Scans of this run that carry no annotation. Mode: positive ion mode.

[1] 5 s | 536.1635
299.062 100
281.051 53
149.045 48
415.037 45
344.976 21
167.055 16
359.029 16
223.063 10
221.084 9
341.018 7
239.095 7
225.043 4
503.107 3
326.964 3

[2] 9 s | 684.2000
359.028 100
355.070 51
341.017 42
149.045 32
225.043 30
221.084 30
285.010 28
239.095 20
429.088 19
299.062 17
167.055 14
281.051 11
400.985 10
418.996 7
475.004 5
223.063 5
295.104 2
268.977 2

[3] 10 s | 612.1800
357.067 100
355.070 64
356.070 37
285.010 33
221.084 33
149.045 29
287.007 26
299.062 23
239.095 18
286.009 16
301.059 15
223.080 15
417.034 14
281.051 13
420.991 13
402.982 12
241.092 9
222.085 9

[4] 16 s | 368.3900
350.330 100
323.301 32
327.241 26
305.170 16
341.912 15
310.366 10
295.207 9
324.351 7
306.196 7
174.931 7
97.110 7
251.255 7
250.300 7
307.332 6
353.888 5
284.235 5
241.190 5
328.017 5

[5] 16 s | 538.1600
301.059 100
299.062 97
417.034 84
149.045 80
283.048 57
281.051 50
300.062 46
167.055 32
346.974 28
361.026 25
151.042 24
282.052 22
416.038 15
223.064 14
345.978 11
221.084 11
359.026 10
343.014 10

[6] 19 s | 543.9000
481.471 100
526.378 80
525.599 79
527.405 64
499.450 55
463.135 49
500.586 23
498.599 22
459.169 21
484.892 19
403.651 17
356.001 15
480.527 14
482.794 13
508.995 12
458.283 12
472.744 11
445.516 11

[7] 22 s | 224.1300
206.240 100
152.179 78
110.131 19
125.071 18
196.219 17
165.034 16
182.166 15
160.829 12
164.145 11
178.071 11
107.076 11
153.089 8
69.986 8
137.066 6
166.196 5
183.232 5
179.067 5
185.012 4

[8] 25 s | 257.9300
98.975 100
257.930 76
240.197 61
172.956 61
109.980 54
184.055 47

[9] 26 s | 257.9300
241.175 100
239.256 36
197.241 21
223.179 10
185.165 9
217.047 6
186.056 6
211.164 5
188.194 4
174.142 4
127.166 4
214.081 4
138.138 3
184.008 3
212.937 3
229.130 3
226.126 3
160.154 2

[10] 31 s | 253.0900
235.249 100
196.150 29
195.214 25
138.170 22
236.281 16
217.206 13
153.125 12
207.066 8
197.147 5
211.211 4
194.180 3
209.216 3
226.250 2
169.179 2
212.066 2
171.915 2

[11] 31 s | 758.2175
299.062 100
359.028 79
149.045 60
415.037 56
281.051 54
355.070 36
225.043 34
341.019 30
221.084 29
344.977 21
239.094 21
167.055 16
429.089 12
285.010 12
184.074 7
475.005 7
171.922 5
663.319 4

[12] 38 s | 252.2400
138.153 100
153.175 91
140.186 57
154.059 12
140.939 10
138.839 7
205.980 7
224.080 7
210.149 6
176.154 6
133.907 4
236.061 4
225.126 3
208.983 2
232.129 2

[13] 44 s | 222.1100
181.194 100
163.117 51
194.192 32
150.100 22
96.121 6
178.979 6

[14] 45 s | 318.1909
301.318 100
273.292 25
277.085 20
201.060 11
315.221 10
274.196 10
97.134 10
260.213 8
299.993 7
284.827 5
208.970 5
178.041 5
155.097 4
272.311 4
213.081 4
101.914 3
185.779 3
225.273 3

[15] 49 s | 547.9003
530.433 100
529.592 73
488.114 42
531.625 42
504.134 35
444.490 21
310.300 21
512.332 18
431.419 18
435.456 18
506.360 18
485.379 17
517.372 15
489.195 14
491.445 13
450.130 13
297.159 13
442.181 13

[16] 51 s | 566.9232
549.273 100
507.315 30
531.205 29
550.060 23
548.581 22
526.120 20
477.180 17
503.726 17
469.208 14
451.177 14
323.291 12
522.313 11
409.466 10
505.388 9
427.199 9
325.340 9
465.475 9
537.366 8

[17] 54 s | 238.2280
197.047 100
124.151 94
220.236 43
139.935 25
221.261 24
195.244 14
178.104 12
167.057 11
192.223 9
198.140 9
182.220 5
193.110 5
104.963 4
88.062 4
133.103 4
179.227 4
148.183 3
120.157 2

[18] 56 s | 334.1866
317.278 100
271.196 68
274.301 46
289.294 43
123.137 28
299.345 27
275.091 24
298.350 23
181.170 19
99.139 18
149.168 17
129.126 16
260.004 16
261.235 16
293.271 16
303.222 14
113.133 12
227.784 12

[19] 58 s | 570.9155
553.285 100
511.108 57
554.382 49
552.174 44
530.154 33
527.299 30
525.939 28
483.361 24
529.224 23
507.586 19
473.222 19
513.816 17
512.035 17
555.869 16
471.722 14
562.530 14
500.801 13
441.282 13

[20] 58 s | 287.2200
177.067 100
128.953 8
203.127 7
160.977 6
125.000 6
224.965 5
185.117 5
97.005 5
222.968 4
162.975 3
161.165 3
111.021 2
91.047 2
103.101 2

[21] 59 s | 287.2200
245.247 100
269.219 80
177.167 55
227.136 38
270.170 16
241.288 15
243.917 14
242.289 10
155.204 9
159.210 8
228.192 8
271.109 7
255.247 6
224.964 5
251.241 4
202.865 4
229.165 4
213.261 4

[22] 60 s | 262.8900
262.888 100
104.992 12
164.930 9
220.924 7
245.225 3
245.152 3
124.937 2
128.953 2
175.110 2
132.967 2
117.837 2
190.904 2
91.896 2
118.065 2

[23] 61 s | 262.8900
245.262 100
219.249 17
221.178 17
203.204 13
227.287 11
246.201 11
133.151 8
222.014 8
217.236 7
201.166 5
236.061 5
113.077 4
167.180 4
207.258 4
161.169 3
147.884 3
141.096 3
139.171 3

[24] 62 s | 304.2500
244.177 100
287.336 95
185.071 58
246.217 32
268.223 28
261.305 24
260.193 15
168.185 4

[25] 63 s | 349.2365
331.341 100
233.130 29
247.074 23
85.068 18
289.116 17
305.258 14
332.314 13
290.224 9
259.084 9
321.302 8
283.205 7
257.253 6
314.317 6
313.298 5
307.100 5
308.193 5
252.069 4
286.064 4

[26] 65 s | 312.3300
295.278 100
271.241 30
253.231 24
172.214 24
254.839 22
282.174 19
227.229 17
254.092 16
196.950 16
234.289 15
277.299 15
303.845 12
252.127 11
127.107 10
296.370 10
220.262 9
136.968 9
149.862 8

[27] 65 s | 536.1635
299.062 100
281.051 55
149.045 46
415.037 43
344.976 20
167.055 18
359.028 15
223.064 10
221.084 10
239.095 7
341.018 7
225.043 3
326.965 3
503.106 3

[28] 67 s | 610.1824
355.070 100
285.010 26
221.084 25
299.062 21
239.095 16
149.045 15
281.051 11
415.036 10
400.985 8
418.996 8
167.055 5
344.977 4
225.043 3
373.079 2

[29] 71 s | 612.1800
357.068 100
285.010 85
287.007 67
149.045 60
221.084 59
355.070 56
299.062 39
356.070 39
301.058 36
286.009 35
239.096 33
281.051 24
223.081 22
167.056 22
300.062 21
420.993 21
402.983 18
283.049 16

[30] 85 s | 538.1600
301.059 100
299.062 88
417.035 70
149.045 67
283.048 50
281.051 45
300.062 38
346.974 30
167.056 29
282.052 20
361.025 19
151.042 18
416.035 12
223.064 11
221.084 11
415.035 11
359.029 9
344.975 8

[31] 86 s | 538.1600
521.303 100
505.313 35
283.181 11
520.357 7
281.158 6
282.250 3
504.391 2

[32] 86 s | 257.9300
257.933 100
98.976 11
113.060 8
177.000 8

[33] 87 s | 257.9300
197.243 100
217.237 85
141.916 38
185.238 34
216.268 33
214.076 27
179.147 26
248.796 25
206.027 21
192.907 19
169.214 18
210.015 12
102.139 11
126.143 10
163.941 9
153.179 7

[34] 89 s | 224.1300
206.253 100
138.108 88
183.145 32
138.968 23
166.136 9
153.865 8
155.100 7
134.940 7
101.075 4
150.942 4
180.165 4
214.102 3

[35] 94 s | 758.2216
299.061 100
359.028 76
149.045 51
415.036 49
281.051 46
355.070 42
225.043 33
221.084 29
341.018 25
167.055 18
239.094 16
344.976 15
429.090 13
285.009 12
184.073 7
503.112 5
484.473 5
106.948 4

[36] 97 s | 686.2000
361.025 100
359.027 91
357.067 58
360.028 53
355.070 48
221.084 48
225.043 38
343.016 36
149.045 36
431.087 32
285.010 31
239.095 27
341.018 26
429.087 23
299.062 23
356.070 23
342.018 20
227.038 15

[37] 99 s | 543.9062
526.385 100
527.443 80
481.178 74
525.358 68
499.489 39
486.800 36
484.240 33
502.764 26
463.296 26
500.153 25
405.809 25
445.340 21
435.451 20
469.311 18
311.305 17
422.054 17
509.435 16
470.777 15

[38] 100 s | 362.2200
345.176 100
344.270 98
317.286 68
232.289 65
302.328 52
299.198 47
303.273 33
281.300 31
318.204 30
319.118 21
207.110 16
327.333 16
288.264 15
173.181 14
321.857 13
276.306 13
345.794 13
227.206 13

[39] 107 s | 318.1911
301.200 100
300.205 47
157.185 41
258.107 30
109.119 17
255.219 15
112.997 14
241.155 13
259.168 12
199.172 11
273.990 11
203.189 10
214.116 9
97.122 7
216.265 7
283.248 6
186.229 6
262.851 5

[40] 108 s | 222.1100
204.232 100
179.060 26
165.016 19
205.264 13
181.032 11
148.813 8
194.198 7
124.092 6
152.148 5
175.132 4
158.880 4
194.983 4
83.870 3
188.067 3
146.174 3
97.076 3
173.075 2

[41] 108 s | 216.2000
198.185 100
138.845 5
186.236 5
187.019 5
201.111 5

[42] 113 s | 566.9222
548.894 100
549.590 79
526.142 73
507.191 72
508.215 50
531.668 48
536.542 40
537.386 38
521.682 35
545.591 35
523.538 33
550.328 31
505.166 27
467.535 22
509.238 22
379.301 21
504.332 21
466.548 20

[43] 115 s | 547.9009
529.536 100
530.303 72
488.213 56
531.277 53
503.398 50
459.207 47
504.221 39
485.214 38
512.428 29
375.434 25
449.434 25
490.319 24
390.348 23
467.523 21
256.976 21
506.176 21
443.508 20
519.519 19

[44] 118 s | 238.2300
166.215 100
139.121 64
138.152 39
124.150 37
197.147 24
126.152 22
196.165 11
179.142 9
178.122 9
181.212 8
180.164 5
177.128 3
193.990 3
193.212 3
127.158 2
141.126 2
202.188 2

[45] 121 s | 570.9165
553.170 100
472.825 31
554.112 29
535.435 29
511.174 28
511.907 23
508.418 22
480.809 22
552.294 20
507.572 18
530.125 17
486.363 17
541.355 15
297.075 14
431.349 14
455.423 14
360.309 13
489.392 13

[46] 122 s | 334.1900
317.219 100
316.139 39
289.327 30
271.273 30
293.357 18
275.160 13
291.153 11
194.197 10
267.249 10
290.362 10
318.321 8
276.762 7
172.082 7
183.939 6
181.147 6
274.238 6
280.234 5
262.017 5

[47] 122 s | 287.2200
177.068 100
224.966 10
128.953 9
185.117 6
203.126 6
222.969 5
160.977 5
97.005 4
98.984 3
162.973 3
96.013 3
175.984 2

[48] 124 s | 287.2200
245.285 100
269.301 53
185.182 20
270.337 15
177.213 14
227.218 12
231.173 9
251.922 9
251.094 7
225.239 6
267.218 4
175.168 4
268.071 4
139.183 4
228.054 4
184.197 3
187.093 2
177.878 2

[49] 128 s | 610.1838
355.070 100
285.010 28
221.084 25
299.062 20
149.045 16
239.095 16
281.051 12
415.037 11
400.985 9
418.996 8
167.055 6
344.976 5
373.081 3
489.054 3

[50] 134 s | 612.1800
285.010 100
357.067 97
287.007 75
355.070 68
149.045 65
221.084 59
299.061 54
286.010 42
239.095 42
356.071 35
402.982 34
301.059 30
223.081 27
167.055 27
420.992 26
281.052 26
300.061 20
283.049 18

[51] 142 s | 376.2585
376.260 100
296.864 19
314.876 8
156.045 4
188.836 3
100.914 3

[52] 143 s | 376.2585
359.262 100
317.102 82
360.172 34
261.100 17
334.792 16
303.219 14
219.082 11
320.135 11
279.248 9
155.189 9
177.098 8
221.134 8
315.220 8
292.313 8
189.217 6
350.022 6
313.340 6
352.024 5

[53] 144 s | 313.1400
253.270 100
295.354 86
205.175 31
209.241 25
191.213 20
272.050 17
269.229 17
277.310 16
288.868 16
155.184 16
296.363 16
127.091 12
279.132 12
214.018 11
255.198 11
183.173 11
215.018 10
141.174 9

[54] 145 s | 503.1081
281.143 100
486.079 74
485.089 66
405.210 29
340.905 25
443.256 25
299.175 23
460.133 22
439.441 22
459.066 20
415.262 17
413.133 17
309.237 15
468.412 14
399.219 14
440.356 13
357.385 13
327.258 12

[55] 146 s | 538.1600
301.059 100
299.062 82
417.035 75
149.045 70
283.049 45
300.062 41
281.051 39
167.055 29
346.974 28
151.042 21
361.025 21
282.052 20
223.064 12
415.037 11
221.085 10
150.044 9
344.977 9
416.036 9

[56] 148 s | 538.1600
521.312 100
505.256 37
283.161 12
520.527 10
281.221 9
282.221 5
504.343 3

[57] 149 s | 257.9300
257.932 100
178.038 37
160.029 31
201.132 19
175.104 19

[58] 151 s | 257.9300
241.239 100
240.137 52
223.280 28
213.968 20
229.265 20
215.123 16
213.217 14
183.175 13
231.166 12
243.156 12
175.177 10
144.164 9
155.963 8
105.104 8
247.095 7
216.229 7
167.035 6
174.222 6

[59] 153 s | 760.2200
505.167 100
281.103 99
431.265 66
283.138 53
503.157 33
742.397 32
282.149 32
430.322 29
504.236 24
429.177 24
575.646 22
343.286 22
341.065 12
355.255 11
716.541 9
743.363 9
724.533 8
299.183 7

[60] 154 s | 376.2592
359.287 100
358.404 77
313.365 44
341.242 35
318.274 20
317.360 19
278.997 18
286.191 15
278.085 12
335.218 10
113.119 10
197.061 10
205.241 9
359.984 9
296.195 9
332.352 8
367.231 7
319.212 7

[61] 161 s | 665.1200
543.231 100
608.620 92
525.311 48
609.666 44
542.205 38
524.244 25
607.618 19
647.613 12
552.538 11
567.356 8
656.928 5
544.216 5
648.634 5
551.442 4
427.293 4
261.290 3
646.803 3
555.915 2

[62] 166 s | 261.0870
243.208 100
244.238 31
205.247 27
225.247 16
233.286 13
201.247 9
202.789 7
97.132 6
223.916 6
226.247 6
229.142 6
146.175 5
219.224 5
158.004 5
220.192 5
177.211 4
232.175 4
132.024 4

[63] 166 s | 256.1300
174.149 100
256.131 24
156.138 12
98.097 2

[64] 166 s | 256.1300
174.203 100
174.890 10
238.284 10
147.165 4

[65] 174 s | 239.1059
133.163 100
221.274 73
177.204 56
222.243 20
155.164 18
131.170 17
134.069 16
177.918 13
146.091 9
83.080 4
166.132 4
181.205 4
74.923 3
226.127 2

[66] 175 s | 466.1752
410.121 100
179.047 93
409.118 83
393.086 79
466.181 43
133.086 37
180.050 22
337.022 18
161.036 16
99.044 15
231.079 7
292.205 7
149.035 7
175.014 7
403.240 7
449.149 7
106.908 6
371.036 6

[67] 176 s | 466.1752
449.292 100
409.266 17
457.221 15
448.500 12
457.905 10
410.258 8
447.520 4
421.421 3
450.183 3
420.359 2

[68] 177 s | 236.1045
219.202 100
154.192 14
217.215 10
97.078 10
194.233 4
178.151 4
193.175 3
179.202 3
208.260 3
201.223 3
190.140 2
177.177 2

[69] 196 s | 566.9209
549.511 100
507.290 14
550.458 13
485.212 13
403.168 9
548.531 8
484.193 7
437.331 5
493.401 5
557.737 4
351.233 4
479.522 4
506.321 4
435.390 3
307.296 3
509.425 3
522.514 3

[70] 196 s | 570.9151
160.035 100
161.019 76
243.022 58
324.041 26
325.025 20
242.038 10
186.995 8
268.999 4
175.034 3

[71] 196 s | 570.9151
489.232 100
488.253 45
407.238 19
406.184 6
325.209 6
324.259 4
490.167 3
487.035 2
511.305 2

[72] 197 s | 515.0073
186.995 100
268.999 52
104.992 35

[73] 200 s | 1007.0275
843.203 100
925.289 15
679.201 11
761.225 7
841.841 5
924.565 5

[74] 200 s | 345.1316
345.129 100
271.094 62
104.992 52
213.052 35
197.078 17
262.982 16
123.042 16
137.057 10
213.109 8
199.037 6
180.894 5
180.979 4
181.023 4
271.152 4
255.120 3
179.068 3
315.084 3
155.068 3

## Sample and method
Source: Homo sapiens
Instrument: LTQ Orbitrap Velos
Study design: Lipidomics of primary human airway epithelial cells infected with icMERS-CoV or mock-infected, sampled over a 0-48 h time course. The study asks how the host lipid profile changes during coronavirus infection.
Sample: method: lipidomics LC-MS/MS positive mode, HSS T3 column, LTQ Orbitrap Velos; treatment: icMERS-CoV infection; time: 36 h; material: primary human airway epithelial cells
Study: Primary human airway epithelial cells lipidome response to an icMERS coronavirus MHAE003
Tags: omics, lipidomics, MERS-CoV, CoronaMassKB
